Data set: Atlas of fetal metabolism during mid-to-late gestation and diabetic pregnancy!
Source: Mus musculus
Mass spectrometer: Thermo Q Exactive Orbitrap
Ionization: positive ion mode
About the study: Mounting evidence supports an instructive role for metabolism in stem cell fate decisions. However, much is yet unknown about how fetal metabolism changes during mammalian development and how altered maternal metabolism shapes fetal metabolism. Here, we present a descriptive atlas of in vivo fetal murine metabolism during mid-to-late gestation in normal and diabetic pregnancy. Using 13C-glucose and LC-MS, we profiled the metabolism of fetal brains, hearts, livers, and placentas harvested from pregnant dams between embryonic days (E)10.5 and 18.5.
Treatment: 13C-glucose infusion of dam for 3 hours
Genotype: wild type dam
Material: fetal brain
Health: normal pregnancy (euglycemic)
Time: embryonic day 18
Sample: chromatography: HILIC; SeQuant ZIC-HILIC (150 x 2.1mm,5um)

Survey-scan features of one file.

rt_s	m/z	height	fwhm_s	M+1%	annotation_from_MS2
82	590.3578	1.3e6	9	-
85	504.3214	1.7e7	15	31
85	654.3287	2.7e6	15	36
85	638.3336	7.7e5	15	35
85	487.2947	5.8e5	15	-
85	836.5397	4.8e5	15	60
85	680.4775	3.5e5	27	-
85	672.3394	3.5e5	21	-
85	801.5485	3.3e5	21	-
85	884.5382	2.6e5	12	-
85	904.5852	2.5e5	12	-
88	768.5664	1.8e6	21	47
88	804.5497	8.3e5	21	45
88	832.5816	7.5e5	24	50
88	918.5731	4.6e5	21	72
88	834.5949	3.7e5	30	-
88	792.5495	3.2e5	27	-
88	338.3402	2.8e5	30	-
91	758.5657	4.8e6	27	47
91	782.5653	3.5e6	27	54
91	706.5346	3.5e6	27	48	PC 30:0, C38H76NO8P [M+H]+
91	730.5347	3.4e6	27	44
91	310.3087	2.6e6	36	23
91	806.5652	2.4e6	24	44	PC 38:6, C46H80NO8P [M+H]+
91	808.5809	1.7e6	24	46
91	780.5503	1.2e6	24	48
91	502.3137	1.1e6	24	42
91	810.5962	1.1e6	24	48	PC 38:4, C46H84NO8P [M+H]+
91	756.5502	8.4e5	30	56
91	312.3242	7.2e5	27	-
91	764.5187	5.3e5	21	47
91	728.5193	5.0e5	27	44
91	323.3041	4.9e5	30	-
91	754.5338	4.8e5	24	73
91	748.5237	4.3e5	24	-
91	466.1734	3.7e5	18	-
91	81.5053	3.6e5	27	-
91	563.6455	3.5e5	18	-
91	778.5336	3.3e5	24	62
91	91.2854	3.1e5	30	-
91	384.7700	3.0e5	18	-
91	400.3038	2.9e5	27	-
91	790.5340	2.8e5	27	-
91	396.3089	2.7e5	30	-
91	296.2934	2.3e5	36	-
91	84.2844	2.2e5	30	-
94	284.2931	1.5e7	33	22
94	732.5500	1.5e7	27	42
94	760.5811	1.0e7	24	48	PC 34:1, C42H82NO8P [M+H]+
94	282.2245	3.6e6	30	20
94	704.5189	3.3e6	24	41	PC 30:1, C38H74NO8P [M+H]+
94	591.5794	3.1e6	24	44
94	282.2984	1.5e6	21	-
94	282.3347	1.3e6	12	-
94	786.5973	1.3e6	30	49
94	593.5958	1.2e6	24	39
94	282.3116	1.2e6	15	-
94	282.2521	9.9e5	27	-
94	678.5029	9.9e5	21	49
94	280.2096	9.8e5	24	20
94	245.2252	9.8e5	30	-
94	81.3939	8.6e5	21	-
94	282.3410	7.4e5	30	-
94	140.8853	5.6e5	24	-
94	325.3198	5.5e5	24	-
94	84.5083	4.9e5	15	-
94	184.1688	4.5e5	30	-
94	563.7089	4.1e5	27	-
94	835.5986	3.6e5	21	47
94	281.8977	3.5e5	30	-
94	83.0846	3.3e5	21	-
94	394.3507	3.2e5	21	-
94	619.6103	3.1e5	24	-
94	444.3299	3.0e5	24	-
94	350.3247	2.9e5	24	-
94	611.5327	2.8e5	24	-
94	408.3661	2.7e5	24	-
94	300.1974	2.6e5	12	-
94	196.1687	2.6e5	33	-
94	718.5349	2.6e5	21	-
94	563.3646	2.5e5	12	-
94	299.2569	2.4e5	24	-
94	283.4076	2.3e5	27	-
94	141.1362	2.2e5	24	-
94	551.5491	2.1e5	21	-
97	282.2775	5.3e8	33	20
97	563.5483	2.5e8	24	40
97	280.2623	1.4e8	27	19
97	561.5329	5.7e7	24	39
97	537.5330	2.9e7	27	38	C34H69N2O2+
97	299.3041	2.5e7	33	19	C18H39N2O+
97	297.2885	1.6e7	27	21
97	559.5174	4.0e6	24	38
97	265.2512	3.1e6	33	23
97	247.2408	8.7e5	27	22
97	198.1844	5.5e5	27	-
97	295.2728	5.1e5	18	-
97	404.2176	4.8e5	24	-
97	341.3144	4.6e5	33	-
97	170.1168	4.3e5	61	-
